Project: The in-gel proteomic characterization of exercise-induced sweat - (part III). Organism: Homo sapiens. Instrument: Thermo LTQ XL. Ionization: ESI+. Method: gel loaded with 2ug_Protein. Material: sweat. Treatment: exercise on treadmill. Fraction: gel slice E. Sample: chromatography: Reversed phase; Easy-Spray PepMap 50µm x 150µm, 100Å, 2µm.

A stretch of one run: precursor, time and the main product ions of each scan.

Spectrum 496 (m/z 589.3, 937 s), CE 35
241.1	0.03
298.1	0.03
309.1	0.05
311.2	0.05
330.3	0.03
347.1	0.12
415.2	0.12
417.2	0.24
439.3	0.06
443.3	0.06
445.4	0.03
453.0	0.05
460.3	0.09
461.3	0.26
475.0	0.32
476.0	0.04
494.9	0.03
527.4	0.03
532.2	0.04
545.3	0.59
546.4	0.03
553.4	0.05
561.3	0.10
570.8	0.27
571.4	1.00
572.3	0.11
579.9	0.08
580.8	0.04

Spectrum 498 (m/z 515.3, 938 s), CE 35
158.2	0.08
175.1	0.48
208.0	0.05
214.1	0.07
224.5	0.05
225.2	0.11
242.0	0.46
257.2	0.70
271.2	0.12
274.2	0.19
324.2	0.06
325.1	0.06
341.1	0.22
367.3	0.11
368.3	0.10
382.2	0.07
385.3	0.12
402.2	0.06
420.6	0.04
463.4	0.06
473.4	0.06
480.2	0.46
481.4	0.68
496.7	0.09
497.5	0.38
498.4	1.00
505.6	0.09
506.5	0.06

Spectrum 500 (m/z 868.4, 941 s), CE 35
445.4	0.04
497.4	0.12
538.3	0.04
592.3	0.04
595.5	0.05
596.5	0.03
610.3	0.05
625.4	0.19
639.4	0.06
693.0	0.05
711.2	0.09
722.4	0.15
723.4	0.19
740.3	0.45
754.0	0.14
789.4	0.19
790.3	0.13
804.4	0.06
807.4	0.44
808.3	0.19
831.4	0.20
832.4	0.16
833.4	0.06
848.8	0.13
849.4	1.00
850.4	0.95
851.5	0.65
854.3	0.04

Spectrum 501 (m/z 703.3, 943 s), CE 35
430.9	0.06
566.8	0.09
574.5	0.07
587.4	0.10
588.8	0.18
589.4	0.61
605.3	0.14
606.7	0.10
607.3	0.20
608.6	0.08
628.2	0.07
636.7	0.09
638.6	0.11
639.7	0.07
642.4	0.29
643.3	0.19
657.7	0.06
658.6	0.06
667.3	0.15
670.7	0.10
680.6	0.07
682.2	0.10
683.3	0.13
684.5	0.98
685.3	1.00
686.2	0.34
690.3	0.06
693.3	0.15

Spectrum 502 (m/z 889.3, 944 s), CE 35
560.2	0.04
572.3	0.04
614.2	0.06
632.4	0.05
733.3	0.03
752.4	0.03
774.6	0.07
810.8	0.02
811.4	0.12
829.3	0.27
853.4	0.08
854.4	0.07
858.5	0.04
865.0	0.04
866.1	0.02
869.6	0.03
870.7	0.21
871.4	1.00
872.3	0.04
873.0	0.02

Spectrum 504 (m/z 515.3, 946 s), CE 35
157.2	0.03
158.1	0.08
175.1	0.49
208.0	0.05
214.0	0.07
225.2	0.14
242.0	0.44
257.1	0.68
271.1	0.10
274.2	0.20
323.3	0.04
324.3	0.05
325.3	0.05
341.3	0.19
367.2	0.10
368.1	0.11
382.2	0.07
385.3	0.12
402.2	0.06
420.3	0.05
463.3	0.06
473.2	0.06
479.9	0.11
480.6	0.46
481.4	0.56
496.6	0.05
497.5	0.33
498.3	1.00

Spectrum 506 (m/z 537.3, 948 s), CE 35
282.2	0.02
381.3	0.24
477.3	0.47
478.4	0.02
518.8	0.09
519.4	1.00
520.4	0.05

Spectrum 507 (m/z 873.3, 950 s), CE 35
544.3	0.04
642.1	0.02
699.3	0.05
717.2	0.07
758.4	0.02
759.2	0.02
795.4	0.06
813.3	0.07
836.8	0.03
837.4	0.15
838.4	0.03
852.9	0.04
855.3	1.00
856.3	0.03

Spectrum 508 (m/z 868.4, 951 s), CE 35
445.2	0.04
497.3	0.11
538.2	0.03
592.3	0.03
595.4	0.03
596.3	0.02
610.4	0.03
625.4	0.17
639.4	0.04
693.3	0.03
711.3	0.07
722.4	0.11
723.3	0.16
739.8	0.03
740.4	0.33
753.5	0.06
754.3	0.05
789.4	0.18
790.4	0.10
804.5	0.04
807.3	0.40
808.3	0.16
831.3	0.15
832.3	0.13
833.3	0.04
849.4	1.00
850.5	0.78
851.6	0.51

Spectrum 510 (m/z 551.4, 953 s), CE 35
197.1	0.02
242.2	0.05
247.2	0.03
260.3	0.08
274.2	0.04
292.1	0.07
295.2	0.04
387.3	0.18
388.3	0.03
405.3	0.23
423.3	0.59
515.5	0.02
533.4	1.00
534.4	0.03

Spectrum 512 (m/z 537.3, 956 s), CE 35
381.3	0.22
477.3	0.45
478.3	0.02
519.3	1.00
520.3	0.05

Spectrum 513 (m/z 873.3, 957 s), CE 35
544.2	0.04
598.3	0.02
642.3	0.02
699.3	0.05
717.3	0.06
758.3	0.02
759.2	0.03
795.2	0.06
813.4	0.05
836.6	0.02
837.4	0.14
838.4	0.04
855.4	1.00
856.4	0.03

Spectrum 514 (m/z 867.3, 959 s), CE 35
515.3	0.03
538.3	0.03
550.3	0.03
592.2	0.05
595.4	0.04
610.4	0.04
636.3	0.02
639.5	0.05
693.2	0.04
711.3	0.07
731.3	0.03
752.4	0.08
753.2	0.13
771.4	0.03
789.2	0.28
806.9	0.10
807.5	0.44
814.5	0.02
830.8	0.04
831.4	0.16
832.4	0.05
846.0	0.07
848.6	0.13
849.4	1.00
850.4	0.04

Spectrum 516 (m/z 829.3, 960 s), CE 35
232.2	0.27
341.1	0.06
347.2	0.06
355.0	0.11
372.2	0.07
380.2	0.09
458.3	0.05
465.2	0.06
466.1	0.07
475.4	0.06
483.2	0.14
546.1	0.06
555.3	0.07
563.4	0.06
564.3	0.06
572.3	0.28
580.4	0.09
581.2	0.12
588.8	0.07
589.4	1.00
598.3	0.15
734.4	0.06
769.4	0.06
787.3	0.06
794.3	0.07
810.7	0.11
811.5	0.65
812.5	0.78

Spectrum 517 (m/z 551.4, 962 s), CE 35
197.2	0.02
242.2	0.05
247.2	0.03
260.2	0.08
274.2	0.04
275.1	0.02
292.2	0.07
295.1	0.04
387.3	0.19
388.3	0.03
405.3	0.23
423.3	0.58
515.4	0.02
533.4	1.00
534.3	0.03

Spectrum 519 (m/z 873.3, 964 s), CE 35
544.2	0.03
598.4	0.02
642.3	0.03
699.4	0.04
717.4	0.06
758.4	0.04
795.4	0.05
813.4	0.05
837.3	0.16
838.5	0.03
853.0	0.02
855.3	1.00
856.4	0.04

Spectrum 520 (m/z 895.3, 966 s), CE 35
620.2	0.03
627.4	0.03
717.3	0.04
739.1	0.02
780.3	0.02
781.1	0.04
815.4	0.04
816.3	0.07
817.3	0.05
834.2	0.12
835.4	0.11
857.5	0.02
858.4	0.10
859.3	0.08
860.4	0.03
869.0	0.03
870.0	0.03
871.3	0.03
875.3	1.00
876.3	0.40
877.3	0.91
878.3	0.05

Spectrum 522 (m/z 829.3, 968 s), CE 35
232.2	0.27
323.1	0.05
337.0	0.07
341.1	0.06
347.3	0.05
355.1	0.09
372.3	0.06
380.3	0.09
448.2	0.05
465.2	0.06
466.2	0.07
475.3	0.06
483.2	0.12
554.3	0.06
555.3	0.08
563.3	0.06
564.2	0.07
572.4	0.26
580.3	0.07
581.2	0.15
589.4	1.00
598.3	0.14
603.3	0.05
769.3	0.07
794.5	0.07
810.6	0.07
811.5	0.63
812.4	0.73

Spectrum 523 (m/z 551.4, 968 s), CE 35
197.2	0.03
242.1	0.04
247.1	0.03
260.2	0.07
274.2	0.04
292.1	0.06
295.2	0.04
387.3	0.19
388.3	0.03
405.2	0.24
423.3	0.55
533.4	1.00
534.3	0.03

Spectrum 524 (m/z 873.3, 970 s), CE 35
544.3	0.04
642.3	0.03
699.3	0.05
717.3	0.07
758.3	0.02
795.3	0.06
813.3	0.05
836.8	0.04
837.4	0.12
838.5	0.03
855.3	1.00
856.5	0.04

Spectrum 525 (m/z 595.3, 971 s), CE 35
190.2	0.03
191.1	0.07
247.2	0.03
304.2	0.10
308.2	0.09
353.2	1.00
354.3	0.02
399.2	0.15
449.2	0.05
461.0	0.06
466.5	0.02
467.4	0.09
480.9	0.05
537.9	0.03
551.4	0.08
557.3	0.03
559.3	0.10
560.2	0.02
575.4	0.40
576.7	0.14
577.4	0.45
578.4	0.04
585.6	0.04

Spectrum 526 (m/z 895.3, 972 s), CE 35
620.1	0.03
627.3	0.02
717.3	0.04
780.4	0.03
781.2	0.04
798.3	0.03
815.5	0.05
816.4	0.08
817.3	0.04
834.4	0.07
835.3	0.11
858.3	0.11
859.3	0.08
860.3	0.03
873.0	0.03
875.3	1.00
876.5	0.57
877.4	0.88
878.5	0.03

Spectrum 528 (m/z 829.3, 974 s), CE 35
232.1	0.27
323.0	0.06
337.1	0.06
341.1	0.07
347.2	0.07
355.0	0.13
372.2	0.06
380.2	0.10
448.2	0.06
465.4	0.05
466.3	0.07
475.3	0.07
483.1	0.14
555.3	0.07
563.4	0.09
571.6	0.06
572.3	0.30
580.2	0.07
581.2	0.14
588.9	0.08
589.5	1.00
598.3	0.15
769.4	0.07
787.4	0.06
794.4	0.07
810.9	0.19
811.6	0.72
812.5	0.68

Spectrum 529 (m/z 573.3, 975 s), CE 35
332.1	0.05
445.3	1.00
459.0	0.02
555.4	0.04

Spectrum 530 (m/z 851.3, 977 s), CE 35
620.3	0.07
677.3	0.16
695.3	0.34
773.4	0.03
791.4	0.07
815.4	0.11
816.4	0.02
833.3	1.00
834.4	0.03

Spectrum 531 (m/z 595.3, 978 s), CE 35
191.1	0.07
247.2	0.03
304.2	0.09
308.2	0.09
353.1	1.00
354.2	0.03
399.2	0.17
448.2	0.02
449.3	0.05
461.0	0.06
466.4	0.03
467.4	0.10
481.1	0.03
537.7	0.03
551.3	0.09
557.3	0.04
558.8	0.04
559.4	0.09
575.3	0.44
576.8	0.16
577.4	0.41
578.3	0.04
585.0	0.02
586.0	0.04

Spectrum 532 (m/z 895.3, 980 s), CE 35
544.4	0.02
620.3	0.03
627.3	0.03
638.4	0.02
717.5	0.03
780.4	0.03
798.3	0.02
815.4	0.05
816.3	0.07
817.4	0.05
834.3	0.10
835.3	0.10
858.2	0.12
859.2	0.09
860.3	0.03
869.0	0.03
874.8	0.12
875.5	1.00
876.6	0.55
877.4	0.85
878.3	0.03

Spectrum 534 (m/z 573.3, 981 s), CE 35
332.3	0.05
445.3	1.00
458.9	0.02
555.4	0.04

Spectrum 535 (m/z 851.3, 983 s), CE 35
620.3	0.08
677.3	0.16
695.3	0.35
773.5	0.03
791.4	0.08
815.3	0.12
816.4	0.02
833.4	1.00
834.4	0.03

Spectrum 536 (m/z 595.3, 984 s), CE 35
190.2	0.02
191.1	0.08
247.2	0.03
304.2	0.08
308.1	0.10
353.2	1.00
354.3	0.04
399.2	0.17
448.3	0.02
449.3	0.05
460.7	0.04
461.5	0.05
467.3	0.11
480.8	0.05
538.1	0.03
550.9	0.03
551.6	0.06
557.3	0.04
559.3	0.10
560.3	0.02
575.3	0.42
576.6	0.11
577.4	0.52
585.3	0.03
585.9	0.03
